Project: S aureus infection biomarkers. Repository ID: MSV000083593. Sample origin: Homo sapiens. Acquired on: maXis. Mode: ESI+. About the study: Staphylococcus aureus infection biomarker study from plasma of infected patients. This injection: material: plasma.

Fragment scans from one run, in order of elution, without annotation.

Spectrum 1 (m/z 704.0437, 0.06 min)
-----
mz: 319.012, h: 4
mz: 602.021, h: 7
mz: 622.028, h: 5
mz: 643.936, h: 12
mz: 644.012, h: 100
mz: 645.013, h: 12
-----

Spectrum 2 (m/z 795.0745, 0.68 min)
-----
mz: 138.908, h: 4
mz: 174.053, h: 17
mz: 175.049, h: 4
mz: 644.007, h: 100
mz: 645.015, h: 13
-----

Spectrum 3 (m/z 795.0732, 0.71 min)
-----
mz: 174.051, h: 15
mz: 275.993, h: 6
mz: 622.025, h: 5
mz: 643.817, h: 6
mz: 644.012, h: 100
mz: 645.010, h: 20
-----

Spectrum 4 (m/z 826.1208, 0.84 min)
-----
mz: 144.082, h: 1
mz: 146.059, h: 4
mz: 188.070, h: 45
mz: 189.073, h: 6
mz: 205.094, h: 13
mz: 206.098, h: 2
mz: 249.061, h: 1
mz: 540.011, h: 2
mz: 622.029, h: 100
mz: 623.029, h: 15
-----

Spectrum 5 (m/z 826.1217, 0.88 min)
-----
mz: 146.061, h: 4
mz: 188.070, h: 48
mz: 189.072, h: 5
mz: 205.097, h: 10
mz: 206.099, h: 3
mz: 540.007, h: 3
mz: 622.028, h: 100
mz: 623.033, h: 15
mz: 624.044, h: 2
mz: 644.013, h: 1
-----

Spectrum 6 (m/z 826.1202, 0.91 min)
-----
mz: 144.083, h: 2
mz: 146.060, h: 4
mz: 188.070, h: 51
mz: 189.072, h: 6
mz: 203.056, h: 2
mz: 205.097, h: 18
mz: 206.098, h: 3
mz: 622.029, h: 100
mz: 623.034, h: 17
mz: 624.024, h: 3
-----

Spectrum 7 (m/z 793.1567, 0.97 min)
-----
mz: 137.096, h: 3
mz: 154.123, h: 23
mz: 155.111, h: 3
mz: 172.132, h: 100
mz: 173.136, h: 14
mz: 174.135, h: 1
mz: 644.016, h: 1
-----

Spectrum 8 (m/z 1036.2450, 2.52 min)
-----
mz: 100.114, h: 4
mz: 118.087, h: 4
mz: 126.091, h: 4
mz: 137.060, h: 4
mz: 144.101, h: 35
mz: 279.100, h: 4
mz: 360.113, h: 4
mz: 540.004, h: 7
mz: 622.033, h: 100
mz: 623.037, h: 16
-----

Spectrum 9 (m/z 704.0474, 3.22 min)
-----
mz: 136.078, h: 6
mz: 209.079, h: 5
mz: 493.816, h: 6
mz: 602.029, h: 6
mz: 644.010, h: 100
mz: 644.997, h: 16
-----

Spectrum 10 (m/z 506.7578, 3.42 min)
-----
mz: 84.083, h: 19
mz: 104.053, h: 19
mz: 129.101, h: 100
mz: 209.092, h: 16
mz: 213.086, h: 27
mz: 215.140, h: 28
mz: 216.135, h: 15
mz: 226.120, h: 39
mz: 240.133, h: 23
mz: 478.230, h: 13
-----

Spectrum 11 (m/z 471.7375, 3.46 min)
-----
mz: 86.097, h: 22
mz: 110.069, h: 83
mz: 132.101, h: 22
mz: 159.093, h: 39
mz: 195.089, h: 20
mz: 296.151, h: 100
mz: 306.122, h: 47
mz: 324.145, h: 71
mz: 325.146, h: 20
mz: 435.173, h: 27
-----

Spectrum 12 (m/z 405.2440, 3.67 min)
-----
mz: 329.953, h: 5
mz: 341.228, h: 6
mz: 405.241, h: 100
-----
